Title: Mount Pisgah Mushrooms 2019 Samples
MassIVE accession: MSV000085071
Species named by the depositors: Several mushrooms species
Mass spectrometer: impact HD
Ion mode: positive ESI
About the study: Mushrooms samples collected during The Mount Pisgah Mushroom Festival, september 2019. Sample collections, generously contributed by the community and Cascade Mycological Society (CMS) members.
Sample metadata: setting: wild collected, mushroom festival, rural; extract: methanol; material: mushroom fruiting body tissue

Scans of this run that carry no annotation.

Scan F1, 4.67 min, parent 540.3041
(86.0676, 8), (104.0804, 30), (120.9422, 2), (124.9751, 6), (146.9591, 4), (184.0543, 100), (185.0578, 5), (207.9811, 8), (258.0960, 2), (335.2500, 4), (337.2616, 7), (473.1967, 2), (481.2294, 18), (481.3488, 6), (482.2297, 6), (524.3099, 5), (525.3228, 2), (540.3065, 4)

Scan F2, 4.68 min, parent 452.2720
(83.0572, 3), (95.0581, 4), (97.0738, 3), (98.9567, 3), (107.0591, 2), (109.0741, 2), (121.0760, 2), (123.0923, 2), (135.0932, 3), (149.1101, 2), (154.9880, 5), (219.1945, 2), (237.2043, 3), (280.2509, 17), (281.2526, 4), (311.2467, 100), (312.2505, 23), (313.2531, 3)

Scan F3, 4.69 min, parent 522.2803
(81.0397, 4), (86.0681, 4), (95.0577, 7), (104.0809, 16), (105.0831, 6), (109.0750, 4), (124.9751, 8), (173.0009, 4), (184.0541, 100), (185.0572, 30), (186.0587, 7), (263.2225, 4), (337.2637, 76), (338.2669, 20), (350.2595, 4), (501.3134, 5), (519.3225, 19), (520.3282, 7)

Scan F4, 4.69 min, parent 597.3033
(81.0412, 4), (95.0583, 6), (98.9565, 8), (109.0749, 5), (121.0768, 4), (123.0935, 4), (147.0943, 3), (154.9881, 18), (172.9985, 3), (261.0244, 7), (263.2220, 5), (311.2455, 3), (317.0532, 4), (335.0665, 3), (337.2642, 100), (338.2678, 31), (594.3326, 8), (595.3408, 3)

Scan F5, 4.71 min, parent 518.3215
(86.0675, 5), (104.0803, 25), (105.0836, 2), (124.9753, 7), (166.0420, 2), (184.0542, 100), (185.0575, 7), (258.0956, 3), (335.2494, 1), (337.2653, 1), (457.2268, 1), (500.3099, 4), (501.3132, 1), (518.3207, 13)

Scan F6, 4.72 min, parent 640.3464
(122.0352, 8), (140.0476, 8), (152.0490, 13), (170.0610, 6), (188.0731, 32), (189.0762, 4), (206.0848, 8), (220.0205, 10), (294.0616, 7), (337.2643, 100), (338.2681, 24), (339.2704, 3), (538.2901, 15), (539.2944, 4), (556.3016, 35), (557.3038, 11), (586.3121, 5), (604.3222, 6)

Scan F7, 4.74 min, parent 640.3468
(122.0352, 9), (140.0473, 11), (152.0482, 7), (170.0600, 6), (188.0728, 29), (206.0847, 6), (220.0206, 9), (276.0501, 3), (294.0619, 8), (337.2643, 100), (338.2670, 25), (368.1739, 4), (538.2907, 17), (539.2919, 5), (556.3016, 36), (557.3041, 13), (586.3103, 5), (604.3243, 4)

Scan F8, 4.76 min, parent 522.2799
(81.0404, 4), (88.0108, 12), (93.0421, 3), (95.0578, 7), (98.9568, 11), (106.0235, 5), (109.0750, 5), (121.0758, 3), (123.0920, 4), (154.9886, 15), (173.0011, 16), (184.0546, 6), (245.2108, 5), (263.2232, 10), (337.2640, 100), (338.2668, 26), (350.2608, 13), (351.2638, 4)

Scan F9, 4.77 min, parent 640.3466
(122.0351, 14), (140.0477, 12), (152.0485, 21), (170.0605, 8), (188.0728, 45), (189.0768, 6), (206.0850, 10), (220.0201, 12), (294.0621, 10), (319.2531, 7), (337.2639, 100), (338.2672, 26), (538.2914, 22), (539.2938, 8), (556.3011, 50), (557.3052, 18), (586.3121, 12), (604.3245, 10)

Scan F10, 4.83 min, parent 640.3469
(140.0467, 16), (152.0487, 18), (188.0734, 36), (220.0197, 13), (230.0786, 16), (294.0625, 13), (317.1959, 22), (337.2645, 100), (338.2646, 32), (347.2112, 14), (349.2230, 38), (351.2426, 43), (473.1933, 58), (474.1992, 14), (538.2928, 20), (556.3014, 44), (557.3041, 14), (638.3332, 11)

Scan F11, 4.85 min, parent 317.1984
(97.0379, 9), (133.0766, 12), (145.0431, 8), (147.0601, 9), (149.0742, 11), (159.0956, 9), (171.0596, 17), (187.0925, 100), (188.0966, 15), (197.1152, 11), (199.0934, 16), (213.1093, 17), (227.1260, 7), (253.1808, 10), (269.1772, 9), (271.1905, 8), (315.1860, 21), (317.1985, 18)

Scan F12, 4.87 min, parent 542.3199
(86.0676, 6), (104.0804, 44), (105.0831, 2), (124.9748, 2), (146.9593, 23), (176.9720, 1), (184.0543, 60), (185.0573, 4), (258.0954, 2), (337.2643, 14), (338.2660, 4), (439.2159, 3), (473.1982, 2), (483.2440, 100), (484.2473, 28), (485.2490, 5), (526.3245, 4), (542.3184, 16)

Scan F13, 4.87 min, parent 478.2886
(81.0402, 4), (95.0580, 8), (98.9569, 4), (107.0594, 4), (109.0749, 6), (121.0764, 4), (123.0921, 4), (135.0928, 4), (154.9889, 6), (163.1274, 4), (173.0012, 4), (216.0464, 4), (263.2234, 10), (306.2680, 27), (307.2717, 6), (319.2531, 8), (337.2643, 100), (338.2672, 25)

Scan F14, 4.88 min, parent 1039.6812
(104.0804, 25), (184.0513, 24), (313.2650, 20), (315.1893, 21), (337.2655, 64), (391.2366, 18), (413.2202, 13), (460.2811, 24), (478.2869, 100), (479.2942, 33), (483.2460, 20), (500.2709, 31), (520.3350, 84), (521.3426, 34), (531.2648, 19), (542.3187, 42), (543.3297, 18), (723.4129, 17)

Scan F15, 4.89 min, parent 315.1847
(117.0442, 3), (129.0456, 3), (131.0615, 7), (145.0423, 8), (147.0582, 9), (157.0435, 7), (171.0601, 13), (171.0960, 2), (173.0755, 5), (187.0929, 100), (188.0964, 12), (199.0937, 15), (209.1149, 6), (213.1101, 15), (227.1272, 8), (269.1768, 5), (271.1927, 3), (315.1841, 11)

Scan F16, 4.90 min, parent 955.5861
(104.0805, 21), (184.0545, 29), (325.2057, 4), (337.2648, 43), (338.2667, 9), (339.2777, 4), (460.2765, 9), (478.2893, 46), (479.2925, 11), (483.2466, 8), (484.2476, 3), (502.3270, 4), (520.3367, 100), (521.3410, 32), (522.3440, 7), (542.3201, 24), (543.3258, 10), (951.7770, 5)

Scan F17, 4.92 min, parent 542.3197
(86.0672, 4), (95.0585, 1), (104.0804, 35), (105.0829, 2), (146.9594, 25), (184.0538, 2), (337.2641, 9), (338.2691, 2), (359.2459, 2), (366.2456, 2), (366.7451, 1), (439.2161, 3), (473.1924, 1), (483.2441, 100), (484.2473, 30), (485.2500, 4), (502.3260, 2), (542.3188, 16)

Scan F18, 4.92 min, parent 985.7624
(95.0580, 27), (109.0751, 44), (121.0766, 29), (123.0925, 36), (135.0935, 45), (147.0946, 27), (149.1101, 65), (161.1110, 28), (163.1275, 46), (177.1442, 47), (189.1452, 30), (191.1608, 29), (203.1619, 39), (217.1784, 33), (679.6199, 40), (697.6315, 39), (859.6862, 100), (860.6891, 64)

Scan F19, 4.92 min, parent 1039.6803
(104.0804, 15), (105.0831, 1), (184.0542, 23), (337.2680, 1), (369.2530, 2), (483.2451, 2), (502.3243, 5), (503.3275, 2), (520.3369, 100), (521.3398, 25), (522.3409, 5), (534.3552, 2), (542.3188, 5), (543.3260, 2), (689.3986, 2), (691.4220, 2), (693.4268, 1), (1039.6826, 12)

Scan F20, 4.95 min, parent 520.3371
(86.0311, 1), (86.0680, 4), (104.0803, 24), (105.0832, 1), (124.9755, 5), (166.0428, 1), (184.0542, 100), (185.0574, 7), (258.0954, 3), (337.2635, 4), (338.2680, 1), (502.3270, 4), (503.3327, 1), (520.3372, 17)

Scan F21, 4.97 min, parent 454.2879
(81.0408, 1), (85.0725, 1), (95.0575, 3), (98.9572, 2), (109.0745, 2), (123.0924, 1), (154.9887, 5), (173.0013, 1), (216.0458, 1), (239.2219, 3), (257.2331, 1), (282.2669, 16), (283.2711, 4), (313.2629, 100), (314.2667, 23), (315.2690, 2), (393.2300, 1)

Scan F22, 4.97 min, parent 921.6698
(859.6664, 1), (860.6705, 1), (885.6519, 1), (903.6583, 6), (904.6637, 3), (905.6663, 1), (921.6694, 100)

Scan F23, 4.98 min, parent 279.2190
(79.0244, 7), (81.0408, 21), (91.0258, 6), (93.0422, 9), (95.0576, 20), (107.0595, 7), (109.0746, 7), (119.0606, 8), (131.0615, 11), (135.0928, 6), (137.0358, 14), (145.0778, 6), (163.0900, 7), (173.1127, 5), (205.1413, 91), (206.1446, 11), (261.1349, 100), (262.1378, 14)

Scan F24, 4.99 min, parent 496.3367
(86.0677, 4), (104.0803, 23), (105.0836, 1), (124.9751, 6), (166.0420, 1), (184.0542, 100), (185.0573, 6), (258.0968, 3), (313.2630, 6), (314.2673, 1), (356.2340, 1), (478.3254, 5), (479.3278, 1), (496.3351, 16)

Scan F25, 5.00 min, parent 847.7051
(847.7044, 100)

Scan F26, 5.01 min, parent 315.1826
(93.0428, 6), (107.0597, 5), (130.0535, 5), (131.0610, 7), (143.0616, 5), (145.0786, 100), (146.0816, 10), (147.0940, 11), (149.0746, 7), (159.0959, 7), (171.0965, 7), (183.0983, 5), (197.1141, 8), (238.1559, 13), (243.1952, 5), (253.1809, 12), (271.1928, 7), (313.2038, 17)

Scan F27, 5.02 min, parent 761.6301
(761.6297, 100)

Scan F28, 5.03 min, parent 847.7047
(154.9877, 1), (184.0544, 2), (263.2231, 1), (301.2042, 1), (337.2648, 2), (357.1959, 2), (390.1953, 2), (457.2344, 1), (473.1958, 1), (479.2937, 2), (481.2812, 1), (510.3101, 1), (511.3336, 1), (513.3504, 1), (515.3640, 1), (518.3160, 1), (845.6907, 2), (847.7037, 100)

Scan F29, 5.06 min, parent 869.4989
(95.0574, 3), (98.9568, 7), (109.0744, 2), (149.1096, 2), (151.1259, 3), (154.9887, 40), (163.1274, 3), (165.1427, 2), (173.0012, 12), (245.2117, 17), (246.2152, 4), (263.2233, 50), (264.2264, 10), (337.2640, 100), (338.2670, 27), (339.2702, 3), (417.2335, 11), (418.2377, 3)

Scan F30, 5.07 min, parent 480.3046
(83.0563, 3), (95.0584, 3), (97.0748, 3), (98.9565, 2), (107.0597, 2), (109.0753, 2), (121.0772, 3), (135.0925, 3), (149.1113, 2), (154.9890, 5), (216.0452, 2), (247.2280, 2), (265.2387, 3), (308.2835, 15), (309.2854, 5), (339.2795, 100), (340.2829, 25), (341.2867, 3)
